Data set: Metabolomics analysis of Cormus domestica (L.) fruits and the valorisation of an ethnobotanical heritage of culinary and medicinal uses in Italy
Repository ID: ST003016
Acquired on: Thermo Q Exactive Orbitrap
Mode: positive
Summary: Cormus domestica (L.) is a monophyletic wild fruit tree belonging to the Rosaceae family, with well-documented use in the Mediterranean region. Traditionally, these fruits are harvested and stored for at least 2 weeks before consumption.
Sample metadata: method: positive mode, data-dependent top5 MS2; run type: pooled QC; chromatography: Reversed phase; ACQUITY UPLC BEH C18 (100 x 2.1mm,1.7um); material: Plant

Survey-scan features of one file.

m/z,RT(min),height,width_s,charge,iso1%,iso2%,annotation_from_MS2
464.373,11.04,7.9e6,3,1,33,-,
181.049,11.04,7.4e6,3,-,-,-,
393.297,11.05,4.0e8,3,1,24,3,
371.316,11.05,1.1e8,2,1,25,3,Di(2-ethylhexyl) adipate; C22H42O4 [M+H]+
783.574,11.05,4.6e7,3,1,51,14,
388.342,11.05,1.5e7,2,1,26,-,C22H46NO4+
416.373,11.05,1.4e7,3,1,27,-,
461.284,11.05,7.9e6,2,1,24,-,
522.597,11.06,4.8e7,3,1,38,7,
763.605,11.06,2.7e7,2,1,51,-,
409.271,11.06,7.2e6,3,1,27,-,
381.297,11.08,1.1e7,3,1,24,-,
471.271,11.12,2.7e7,3,1,29,5,
149.012,11.16,8.4e7,29,-,-,-,
116.986,11.16,7.5e7,5,-,-,-,
550.628,11.17,3.1e7,3,1,40,-,
87.080,11.18,5.1e7,12,-,-,-,C5H11O+
441.297,11.27,3.0e7,8,1,28,5,
419.315,11.27,9.0e6,6,1,28,-,C26H43O4+
116.986,11.30,7.5e7,7,-,-,-,
360.323,11.31,4.3e7,3,1,23,-,
338.341,11.31,1.8e7,3,1,22,-,
116.986,11.43,7.6e7,8,-,-,-,
87.080,11.45,5.0e7,12,-,-,-,C5H11O+
449.360,11.49,5.3e7,3,1,28,5,
116.986,11.53,8.1e7,6,-,-,-,
116.986,11.59,7.8e7,6,-,-,-,
469.365,11.59,1.2e7,3,1,33,-,
133.034,11.66,4.7e7,52,-,-,-,
87.080,11.68,5.2e7,16,-,-,-,C5H11O+
203.052,11.74,7.5e7,363,1,6,-,
133.034,11.74,5.2e7,6,-,-,-,
90.977,11.74,2.8e7,33,-,-,-,
205.068,11.74,1.6e7,186,-,-,-,
599.427,11.78,7.4e6,3,-,-,-,
90.977,11.82,2.8e7,7,-,-,-,
116.986,11.83,8.7e7,14,-,-,-,
133.034,11.88,6.0e7,10,-,-,-,
87.080,11.90,5.1e7,13,-,-,-,C5H11O+
116.986,11.94,9.0e7,11,-,-,-,
90.977,11.94,2.9e7,11,-,-,-,
569.381,12.02,1.5e8,3,1,36,8,
547.399,12.02,5.7e7,3,1,36,7,
606.472,12.02,8.5e6,3,1,39,-,
133.034,12.04,6.1e7,6,-,-,-,
497.396,12.04,2.3e7,4,1,33,5,
685.435,12.04,1.2e7,3,1,47,-,
90.977,12.07,3.0e7,4,-,-,-,
87.080,12.10,5.6e7,21,-,-,-,C5H11O+
901.724,12.10,9.9e6,11,-,-,-,
90.977,12.18,3.0e7,10,-,-,-,
149.012,12.26,1.1e8,65,-,-,-,
116.986,12.29,9.3e7,19,-,-,-,
133.034,12.33,7.1e7,19,-,-,-,
639.495,12.39,7.8e6,3,1,38,9,
87.080,12.49,5.6e7,17,-,-,-,C5H11O+
88.112,12.56,1.3e7,141,1,7,-,
116.986,12.60,9.9e7,20,-,-,-,
158.964,12.60,1.4e7,118,1,2,-,
87.080,12.61,5.0e7,9,-,-,-,C5H11O+
149.012,12.62,1.2e8,25,-,-,-,
553.459,12.65,4.5e7,4,1,38,8,
569.432,12.65,9.6e6,4,1,40,-,
133.034,12.68,8.4e7,20,-,-,-,
90.977,12.68,3.3e7,28,1,1,-,
615.495,12.68,1.3e7,4,1,40,-,
226.951,12.70,2.8e7,112,-,-,-,
102.128,12.70,1.8e7,142,-,-,-,C6H16N+
74.096,12.71,2.3e7,142,1,6,-,
301.141,12.71,1.2e7,129,-,-,-,
199.130,12.71,1.1e7,82,-,-,-,
133.034,12.75,8.9e7,4,-,-,-,
90.977,12.75,3.3e7,11,-,-,-,
220.934,12.75,9.2e6,112,-,-,-,
116.986,12.83,1.0e8,5,-,-,-,
133.034,12.85,8.5e7,5,-,-,-,
90.977,12.88,3.1e7,4,-,-,-,
116.986,12.91,1.1e8,5,-,-,-,
90.977,12.91,2.9e7,9,-,-,-,
149.012,12.94,1.2e8,15,-,-,-,
288.922,12.94,7.7e6,111,-,-,-,
87.080,12.96,5.4e7,5,-,-,-,C5H11O+
84.960,12.99,3.1e7,46,-,-,-,
133.034,13.03,1.1e8,13,1,3,18,
101.008,13.03,1.4e7,65,1,14,-,
165.061,13.04,1.8e7,87,1,3,16,
134.035,13.05,1.3e7,80,1,10,6,
149.012,13.07,3.4e8,8,1,3,1,
116.986,13.07,3.1e8,8,1,2,1,
134.996,13.07,3.5e7,17,1,2,-,
181.038,13.07,2.2e7,15,1,4,-,
158.012,13.07,2.1e7,15,1,5,-,
103.006,13.07,1.8e7,14,-,-,-,
125.986,13.07,1.6e7,8,1,4,-,
177.007,13.07,1.3e7,16,1,5,-,
167.022,13.07,1.3e7,14,-,-,-,
163.987,13.07,1.1e7,55,-,-,-,
302.936,13.07,9.6e6,11,1,9,63,
153.005,13.07,8.7e6,14,-,-,-,
84.960,13.08,5.9e7,5,-,-,-,
166.985,13.08,2.2e7,14,1,4,34,
617.511,13.08,9.9e6,4,1,37,-,
274.906,13.08,7.8e6,9,-,-,-,
172.978,13.09,3.0e8,5,1,3,56,
270.910,13.09,2.1e7,10,1,4,52,
175.985,13.09,2.1e7,16,1,5,38,
129.979,13.09,8.1e6,15,-,-,-,
176.974,13.10,1.1e8,12,1,7,4,
140.952,13.10,1.0e8,12,1,2,57,
87.080,13.10,5.7e7,4,-,-,-,C5H11O+
144.948,13.10,4.0e7,12,1,5,4,
181.979,13.10,3.5e7,12,1,4,55,
149.953,13.10,2.3e7,12,1,4,54,
120.979,13.10,1.9e7,16,1,2,33,
185.974,13.10,1.3e7,12,-,-,-,
328.900,13.10,1.3e7,9,1,17,83,
326.903,13.10,1.1e7,10,1,7,-,
143.950,13.10,8.5e6,12,1,6,24,
153.948,13.10,8.5e6,12,-,-,-,
87.080,13.16,6.8e7,6,-,-,-,C5H11O+
153.070,13.16,1.6e7,8,1,5,-,
101.096,13.18,3.0e7,139,1,7,-,C6H13O+
139.054,13.19,1.0e7,14,-,-,-,
87.080,13.22,6.6e7,5,1,6,-,C5H11O+
75.044,13.22,1.5e7,153,1,4,-,
73.065,13.24,8.8e6,31,1,6,-,
126.981,13.25,6.1e7,2,1,3,58,
126.981,13.28,8.0e7,6,1,2,45,
171.979,13.28,3.0e7,8,-,-,-,
173.977,13.28,1.4e7,8,-,-,-,
135.982,13.29,2.7e7,10,1,3,41,
132.958,13.29,2.3e7,29,-,-,-,
139.953,13.29,1.5e7,8,-,-,-,
144.982,13.29,1.4e7,9,1,5,49,
94.955,13.29,8.9e6,9,-,-,-,
164.984,13.30,5.0e7,20,1,3,-,
173.985,13.30,1.2e7,27,-,-,-,
118.979,13.32,2.9e7,26,-,-,-,
151.005,13.32,1.7e7,21,-,-,-,
125.039,13.32,8.8e6,22,1,2,-,
136.989,13.37,8.4e6,22,-,-,-,
196.003,13.44,7.8e6,19,-,-,-,
163.976,13.49,2.3e7,38,1,3,1,
173.029,13.50,1.9e7,29,1,4,7,
